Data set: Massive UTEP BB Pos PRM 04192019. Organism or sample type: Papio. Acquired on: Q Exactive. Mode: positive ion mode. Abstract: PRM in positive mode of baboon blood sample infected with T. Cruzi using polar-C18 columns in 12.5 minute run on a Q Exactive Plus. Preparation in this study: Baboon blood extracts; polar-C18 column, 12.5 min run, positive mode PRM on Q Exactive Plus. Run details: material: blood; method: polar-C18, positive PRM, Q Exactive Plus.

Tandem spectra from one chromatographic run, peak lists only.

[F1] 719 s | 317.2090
# Peak m/z | int
80.948 | 1.00
155.069 | 0.69
181.948 | 0.61
266.771 | 0.61
111.877 | 0.60
69.092 | 0.58

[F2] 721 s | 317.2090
# Peak m/z | int
80.948 | 1.00
62.982 | 0.63
68.087 | 0.44
77.884 | 0.44

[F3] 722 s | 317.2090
# Peak m/z | int
80.948 | 1.00
259.116 | 0.54
117.991 | 0.45

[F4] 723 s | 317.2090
# Peak m/z | int
80.948 | 1.00
90.977 | 0.32
195.779 | 0.32
284.999 | 0.26
65.979 | 0.24
147.049 | 0.24
54.921 | 0.23

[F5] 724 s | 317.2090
# Peak m/z | int
90.977 | 1.00
80.948 | 0.96
195.088 | 0.21
199.133 | 0.20
171.216 | 0.17

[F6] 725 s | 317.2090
# Peak m/z | int
90.977 | 1.00
249.916 | 0.70
221.920 | 0.42
80.948 | 0.16
289.908 | 0.13
259.113 | 0.12
100.043 | 0.09
179.933 | 0.09

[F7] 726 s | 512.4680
# Peak m/z | int
90.977 | 1.00
226.951 | 0.26
308.890 | 0.19
158.964 | 0.15
240.902 | 0.04
184.074 | 0.04

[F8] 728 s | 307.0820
# Peak m/z | int
260.884 | 1.00
242.874 | 0.79
57.935 | 0.47
169.882 | 0.36
265.890 | 0.33
283.901 | 0.31
230.874 | 0.28
90.977 | 0.21
255.881 | 0.19
59.931 | 0.19
204.895 | 0.18
186.884 | 0.18
133.860 | 0.14
278.895 | 0.14

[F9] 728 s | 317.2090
# Peak m/z | int
84.960 | 1.00
252.896 | 0.62
196.907 | 0.38
178.896 | 0.38
270.907 | 0.35
275.913 | 0.22
211.872 | 0.19
59.931 | 0.15
293.922 | 0.14
226.917 | 0.14
56.965 | 0.13
57.936 | 0.12
214.917 | 0.12
219.923 | 0.11

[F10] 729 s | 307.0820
# Peak m/z | int
57.935 | 1.00
255.881 | 0.95
260.884 | 0.48
283.875 | 0.45
242.874 | 0.41
199.892 | 0.41
84.960 | 0.41
278.898 | 0.29
182.889 | 0.24
169.882 | 0.22
90.977 | 0.21
113.870 | 0.20
70.082 | 0.18
59.931 | 0.12

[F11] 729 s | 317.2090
# Peak m/z | int
84.960 | 1.00
252.895 | 0.36
196.906 | 0.29
270.906 | 0.22
178.895 | 0.19
275.911 | 0.13
248.900 | 0.13
56.966 | 0.12
174.900 | 0.11
214.917 | 0.11
234.886 | 0.09
192.911 | 0.08
125.987 | 0.07
219.921 | 0.05

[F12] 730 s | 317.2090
# Peak m/z | int
84.960 | 1.00
248.900 | 0.26
174.900 | 0.25
252.896 | 0.21
196.905 | 0.20
192.911 | 0.19
293.898 | 0.16
178.896 | 0.15
88.953 | 0.11
266.911 | 0.11
275.911 | 0.10
220.905 | 0.10
230.890 | 0.10
72.938 | 0.10

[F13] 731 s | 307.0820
# Peak m/z | int
255.881 | 1.00
57.935 | 0.88
283.874 | 0.58
84.960 | 0.50
278.898 | 0.43
199.891 | 0.33
182.888 | 0.19
197.875 | 0.18
260.882 | 0.16
217.901 | 0.15
237.870 | 0.15
70.079 | 0.15
113.870 | 0.14
113.964 | 0.07

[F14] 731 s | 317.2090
# Peak m/z | int
84.960 | 1.00
248.900 | 0.52
293.897 | 0.35
174.900 | 0.31
192.911 | 0.26
252.895 | 0.20
271.918 | 0.19
196.906 | 0.16
266.910 | 0.15
230.890 | 0.15
56.966 | 0.13
88.953 | 0.12
178.894 | 0.12
220.905 | 0.11

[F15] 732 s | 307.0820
# Peak m/z | int
84.960 | 1.00
255.881 | 0.73
57.936 | 0.73
283.873 | 0.73
199.891 | 0.35
278.897 | 0.31
182.888 | 0.19
220.905 | 0.19
260.880 | 0.17
88.953 | 0.17
70.080 | 0.16
72.938 | 0.15
197.875 | 0.15
113.870 | 0.14

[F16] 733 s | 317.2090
# Peak m/z | int
84.960 | 1.00
248.901 | 0.59
174.900 | 0.37
293.898 | 0.34
252.848 | 0.26
192.911 | 0.22
271.915 | 0.19
270.859 | 0.18
230.889 | 0.16
196.858 | 0.16
266.910 | 0.16
220.905 | 0.16
275.887 | 0.14
242.864 | 0.14

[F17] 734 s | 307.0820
# Peak m/z | int
84.960 | 1.00
255.881 | 0.55
283.871 | 0.52
57.936 | 0.50
199.891 | 0.24
278.897 | 0.20
260.879 | 0.17
220.906 | 0.16
182.888 | 0.15
70.080 | 0.14
113.964 | 0.13
113.870 | 0.13
88.953 | 0.12
139.963 | 0.11

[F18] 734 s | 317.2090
# Peak m/z | int
84.960 | 1.00
248.900 | 0.70
174.900 | 0.42
293.898 | 0.31
192.910 | 0.28
252.848 | 0.27
271.916 | 0.24
270.859 | 0.20
196.859 | 0.20
220.906 | 0.20
275.887 | 0.18
208.883 | 0.15
113.964 | 0.15
266.910 | 0.15

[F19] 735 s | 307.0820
# Peak m/z | int
84.960 | 1.00
283.873 | 0.56
255.881 | 0.55
57.935 | 0.49
199.891 | 0.23
278.896 | 0.19
113.964 | 0.16
182.888 | 0.12
217.901 | 0.11
220.905 | 0.11
197.875 | 0.11
141.959 | 0.10
72.937 | 0.10
111.968 | 0.07

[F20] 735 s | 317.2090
# Peak m/z | int
84.960 | 1.00
248.901 | 0.81
174.900 | 0.53
192.910 | 0.37
293.898 | 0.34
252.848 | 0.28
220.905 | 0.27
270.860 | 0.24
230.890 | 0.21
208.884 | 0.19
196.859 | 0.18
113.964 | 0.18
271.857 | 0.17
266.911 | 0.15

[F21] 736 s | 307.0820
# Peak m/z | int
84.960 | 1.00
255.881 | 0.82
283.873 | 0.79
57.936 | 0.63
199.891 | 0.38
278.897 | 0.32
113.870 | 0.20
182.888 | 0.19
113.964 | 0.17
265.861 | 0.13
197.875 | 0.13
260.879 | 0.13
256.882 | 0.12
121.966 | 0.11

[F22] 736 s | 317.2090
# Peak m/z | int
84.960 | 1.00
248.900 | 0.78
174.900 | 0.48
293.898 | 0.45
192.910 | 0.33
230.890 | 0.28
266.911 | 0.24
270.860 | 0.23
252.850 | 0.22
220.904 | 0.21
271.916 | 0.20
275.888 | 0.19
208.883 | 0.18
196.859 | 0.15

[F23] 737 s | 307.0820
# Peak m/z | int
255.881 | 1.00
57.936 | 0.98
84.960 | 0.97
283.873 | 0.89
199.892 | 0.47
278.898 | 0.42
182.889 | 0.26
113.870 | 0.22
217.902 | 0.19
197.875 | 0.16
198.855 | 0.15
265.862 | 0.15
237.871 | 0.14
113.964 | 0.14

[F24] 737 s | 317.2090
# Peak m/z | int
84.960 | 1.00
248.900 | 0.83
174.900 | 0.45
293.898 | 0.43
192.911 | 0.35
266.911 | 0.26
230.889 | 0.24
220.905 | 0.24
208.883 | 0.21
275.888 | 0.20
252.849 | 0.18
270.859 | 0.17
113.964 | 0.13
196.859 | 0.13

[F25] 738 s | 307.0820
# Peak m/z | int
255.881 | 1.00
283.875 | 0.86
57.936 | 0.82
84.960 | 0.70
199.891 | 0.45
278.897 | 0.36
182.888 | 0.26
113.870 | 0.18
217.902 | 0.18
237.870 | 0.18
265.863 | 0.18
197.875 | 0.16
197.892 | 0.13
70.082 | 0.12

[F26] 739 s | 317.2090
# Peak m/z | int
84.960 | 1.00
248.901 | 0.81
174.900 | 0.52
293.898 | 0.43
192.910 | 0.33
266.911 | 0.28
208.883 | 0.28
220.906 | 0.23
271.916 | 0.22
230.890 | 0.17
270.859 | 0.16
275.888 | 0.15
252.849 | 0.13
221.913 | 0.13

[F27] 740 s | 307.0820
# Peak m/z | int
255.881 | 1.00
283.875 | 0.74
57.936 | 0.74
84.960 | 0.52
278.898 | 0.41
199.891 | 0.38
182.889 | 0.22
113.870 | 0.22
237.869 | 0.19
217.902 | 0.18
197.875 | 0.13
265.863 | 0.12
197.891 | 0.11
113.964 | 0.11

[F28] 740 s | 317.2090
# Peak m/z | int
84.960 | 1.00
248.900 | 0.78
174.900 | 0.46
293.898 | 0.43
192.911 | 0.35
208.883 | 0.31
220.905 | 0.29
230.889 | 0.24
72.938 | 0.21
221.914 | 0.21
266.911 | 0.19
226.893 | 0.18
180.888 | 0.17
275.888 | 0.16

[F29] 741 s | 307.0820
# Peak m/z | int
255.881 | 1.00
57.936 | 0.82
283.875 | 0.65
84.960 | 0.38
199.891 | 0.36
278.897 | 0.31
182.888 | 0.24
113.870 | 0.20
237.869 | 0.16
197.875 | 0.15
217.902 | 0.13
180.888 | 0.11
197.891 | 0.11
55.935 | 0.11

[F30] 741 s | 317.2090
# Peak m/z | int
84.960 | 1.00
248.900 | 0.80
293.897 | 0.45
174.900 | 0.37
192.911 | 0.34
208.883 | 0.29
275.887 | 0.25
266.910 | 0.24
220.906 | 0.22
230.889 | 0.18
180.888 | 0.18
72.938 | 0.16
252.873 | 0.16
221.914 | 0.15

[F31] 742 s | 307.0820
# Peak m/z | int
255.881 | 1.00
57.936 | 0.69
283.875 | 0.58
199.891 | 0.38
278.897 | 0.37
84.960 | 0.26
182.888 | 0.22
113.870 | 0.16
197.875 | 0.14
217.902 | 0.13
237.870 | 0.10
197.891 | 0.10
72.938 | 0.09
225.870 | 0.09

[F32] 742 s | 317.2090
# Peak m/z | int
84.960 | 1.00
248.900 | 0.98
293.898 | 0.51
208.883 | 0.50
174.900 | 0.45
192.911 | 0.45
275.888 | 0.36
230.890 | 0.27
221.914 | 0.27
220.905 | 0.26
266.911 | 0.21
252.873 | 0.19
180.888 | 0.19
197.891 | 0.19

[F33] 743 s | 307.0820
# Peak m/z | int
255.881 | 1.00
57.936 | 0.83
283.875 | 0.65
199.891 | 0.38
278.898 | 0.31
182.888 | 0.21
84.960 | 0.20
197.891 | 0.17
217.901 | 0.17
197.875 | 0.15
113.870 | 0.15
237.870 | 0.12
225.870 | 0.12
180.888 | 0.12

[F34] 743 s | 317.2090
# Peak m/z | int
84.960 | 1.00
248.900 | 0.74
293.898 | 0.59
208.883 | 0.51
174.900 | 0.45
275.887 | 0.35
252.873 | 0.32
180.888 | 0.32
192.911 | 0.30
220.905 | 0.27
293.861 | 0.27
266.911 | 0.25
221.914 | 0.20
226.893 | 0.20

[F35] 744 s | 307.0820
# Peak m/z | int
255.881 | 1.00
57.936 | 0.67
283.875 | 0.65
199.891 | 0.41
278.897 | 0.34
182.888 | 0.24
237.871 | 0.18
84.960 | 0.16
113.870 | 0.16
217.902 | 0.15
197.875 | 0.14
197.891 | 0.11
72.938 | 0.11
243.881 | 0.10

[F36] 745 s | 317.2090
# Peak m/z | int
84.960 | 1.00
248.900 | 0.73
293.898 | 0.55
208.883 | 0.53
174.900 | 0.46
72.938 | 0.34
226.893 | 0.33
275.888 | 0.32
192.911 | 0.32
180.888 | 0.27
55.935 | 0.26
221.914 | 0.26
113.964 | 0.24
230.889 | 0.24

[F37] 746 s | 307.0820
# Peak m/z | int
255.881 | 1.00
57.936 | 0.79
283.875 | 0.64
199.891 | 0.38
278.896 | 0.30
182.888 | 0.20
113.870 | 0.16
217.901 | 0.16
84.960 | 0.15
197.891 | 0.14
197.876 | 0.14
237.871 | 0.13
113.964 | 0.12
180.888 | 0.11

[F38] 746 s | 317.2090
# Peak m/z | int
84.960 | 1.00
248.901 | 0.68
208.883 | 0.65
293.899 | 0.52
197.891 | 0.46
180.888 | 0.44
174.900 | 0.43
55.935 | 0.42
275.889 | 0.40
226.893 | 0.38
192.911 | 0.34
72.938 | 0.27
252.873 | 0.26
281.861 | 0.25

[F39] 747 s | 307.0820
# Peak m/z | int
255.881 | 1.00
57.936 | 0.75
283.875 | 0.58
199.891 | 0.43
278.897 | 0.35
182.888 | 0.23
197.891 | 0.19
113.870 | 0.18
237.870 | 0.17
217.902 | 0.16
197.875 | 0.14
180.888 | 0.12
265.865 | 0.11
84.960 | 0.11

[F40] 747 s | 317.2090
# Peak m/z | int
84.960 | 1.00
248.900 | 0.89
208.883 | 0.86
293.898 | 0.68
180.888 | 0.56
55.935 | 0.54
174.900 | 0.49
197.891 | 0.42
113.964 | 0.38
293.861 | 0.35
303.338 | 0.32
72.938 | 0.32
226.893 | 0.31
266.911 | 0.31

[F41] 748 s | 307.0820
# Peak m/z | int
255.881 | 1.00
283.876 | 0.62
57.936 | 0.61
199.891 | 0.39
278.897 | 0.27
182.888 | 0.23
237.870 | 0.14
197.891 | 0.13
84.960 | 0.13
217.901 | 0.13
55.935 | 0.12
197.875 | 0.12
113.870 | 0.11
265.865 | 0.10

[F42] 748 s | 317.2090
# Peak m/z | int
84.960 | 1.00
208.883 | 0.98
248.900 | 0.72
55.935 | 0.63
293.898 | 0.59
180.888 | 0.57
197.890 | 0.50
293.861 | 0.47
226.894 | 0.43
281.860 | 0.43
72.938 | 0.43
294.334 | 0.39
303.339 | 0.37
174.900 | 0.36

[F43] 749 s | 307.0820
# Peak m/z | int
255.881 | 1.00
57.936 | 0.71
283.876 | 0.66
199.891 | 0.37
278.897 | 0.31
182.888 | 0.25
197.875 | 0.20
237.870 | 0.16
197.891 | 0.15
217.902 | 0.14
113.870 | 0.14
180.888 | 0.13
55.935 | 0.13
265.867 | 0.11
